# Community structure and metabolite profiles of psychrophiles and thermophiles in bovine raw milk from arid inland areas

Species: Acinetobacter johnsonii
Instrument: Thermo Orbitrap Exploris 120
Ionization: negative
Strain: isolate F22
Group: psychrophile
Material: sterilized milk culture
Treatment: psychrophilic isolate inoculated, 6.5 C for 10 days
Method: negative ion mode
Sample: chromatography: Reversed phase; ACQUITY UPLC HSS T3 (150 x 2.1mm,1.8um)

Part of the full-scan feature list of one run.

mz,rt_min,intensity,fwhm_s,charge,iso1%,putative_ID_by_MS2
493.0708,7.08,3.6e5,3,-,-,
715.1306,7.08,1.8e5,21,-,-,
617.3865,7.10,4.4e5,2,-,-,
759.5235,7.10,3.5e5,24,-,-,
630.4794,7.10,2.7e6,2,1,37,
591.4321,7.10,9.0e5,2,1,41,
381.2081,7.10,7.7e5,8,1,27,C24H29O4-
393.1965,7.10,4.4e5,2,-,-,
377.2493,7.10,2.1e5,3,-,-,
294.1802,7.10,1.9e5,27,-,-,
943.5700,7.10,1.8e5,30,-,-,
714.1318,7.11,2.1e5,38,-,-,
815.4383,7.11,1.8e5,22,-,-,
632.1718,7.11,1.7e5,3,-,-,
586.4532,7.11,1.8e6,3,1,49,
528.1837,7.11,4.0e5,21,-,-,
656.4950,7.11,2.5e5,3,-,-,
279.2337,7.11,2.2e5,57,-,-,
509.1713,7.11,2.0e5,22,-,-,
677.5049,7.11,1.7e5,2,-,-,
425.3345,7.12,5.2e5,4,-,-,
573.4213,7.13,3.0e5,2,1,43,
423.3279,7.13,1.1e7,4,1,33,C29H43O2-
589.4890,7.13,2.9e5,10,-,-,
902.5258,7.13,2.3e5,38,1,61,
715.6305,7.13,1.9e5,38,-,-,
614.3952,7.13,1.8e5,8,-,-,
822.3714,7.13,1.8e5,11,-,-,
807.6297,7.14,3.1e5,14,-,-,
433.3363,7.14,3.8e5,2,-,-,
575.4735,7.14,2.4e5,15,-,-,
117.9290,7.15,6.9e6,6,-,-,
695.5004,7.15,2.6e5,3,-,-,
356.1876,7.15,2.4e5,2,-,-,
712.4884,7.15,1.9e5,7,-,-,
644.4951,7.15,1.5e6,3,1,38,
959.7447,7.15,1.8e5,33,-,-,
616.4637,7.16,2.2e6,2,1,35,
886.6647,7.16,3.2e5,16,-,-,
613.3919,7.16,4.2e5,29,-,-,
299.2600,7.16,4.1e5,6,-,-,
660.4916,7.16,3.9e5,3,1,42,
698.3883,7.16,2.0e5,4,-,-,
958.5954,7.17,2.1e5,8,-,-,
533.4261,7.17,2.3e6,2,1,37,
591.4320,7.17,5.5e5,2,1,40,
295.2651,7.17,3.4e5,4,-,-,
524.3347,7.17,1.9e5,30,-,-,
801.5669,7.17,1.9e5,14,-,-,
609.4947,7.18,2.9e5,3,-,-,
277.2181,7.18,1.1e6,3,1,23,C18H29O2-
924.6009,7.18,5.3e5,13,-,-,
327.2913,7.18,1.7e5,6,-,-,
925.6039,7.20,2.1e5,10,-,-,
625.4166,7.20,2.0e5,2,-,-,
547.4055,7.20,1.9e5,2,-,-,
493.0711,7.20,2.5e5,2,-,-,
325.2183,7.21,2.8e6,2,1,28,C22H29O2-
923.5977,7.21,9.7e5,13,-,-,
527.1821,7.21,9.0e5,24,-,-,
771.5274,7.21,2.3e5,38,-,-,
872.7035,7.21,1.9e5,15,-,-,
643.3702,7.21,1.8e5,7,-,-,
483.3294,7.21,1.8e5,6,-,-,
897.5645,7.21,1.8e5,8,-,-,
382.3780,7.21,1.7e5,7,-,-,
600.4690,7.22,2.0e6,2,1,35,
118.9331,7.22,7.2e5,17,-,-,
137.8923,7.22,2.4e5,5,-,-,
409.4061,7.22,2.0e5,16,-,-,
294.1802,7.22,2.0e5,12,-,-,
588.3296,7.22,1.8e5,11,-,-,
653.0709,7.23,1.8e5,2,-,-,
995.5282,7.23,2.6e5,12,1,73,
691.4017,7.24,2.7e5,2,1,54,
674.5099,7.24,6.9e5,2,-,-,
630.4794,7.24,3.2e5,4,-,-,
614.3950,7.24,1.7e5,7,-,-,
149.0100,7.25,3.8e5,3,-,-,
822.3716,7.25,1.8e5,10,-,-,
833.6652,7.25,1.8e5,5,-,-,
239.0604,7.25,2.1e7,3,-,-,
223.0290,7.25,7.0e6,3,-,-,
165.0413,7.25,3.7e6,3,1,4,
240.0596,7.25,2.9e6,2,1,9,
507.1232,7.25,2.6e6,2,1,44,
241.0571,7.25,2.4e6,2,-,-,
387.2914,7.25,2.3e6,7,1,30,C25H39O3-
497.0945,7.25,1.1e6,2,1,40,
224.0278,7.25,8.2e5,3,-,-,
225.0258,7.25,8.2e5,2,-,-,
588.4690,7.25,6.2e5,4,1,29,
573.4214,7.25,5.6e5,3,-,-,
166.0409,7.25,3.8e5,3,-,-,
885.7438,7.25,2.2e5,11,-,-,
339.2337,7.25,2.1e5,2,-,-,
213.9644,7.25,1.8e5,15,-,-,
551.3099,7.26,2.0e5,7,-,-,
618.4795,7.27,5.3e5,3,1,52,
632.4957,7.27,4.0e5,2,1,59,
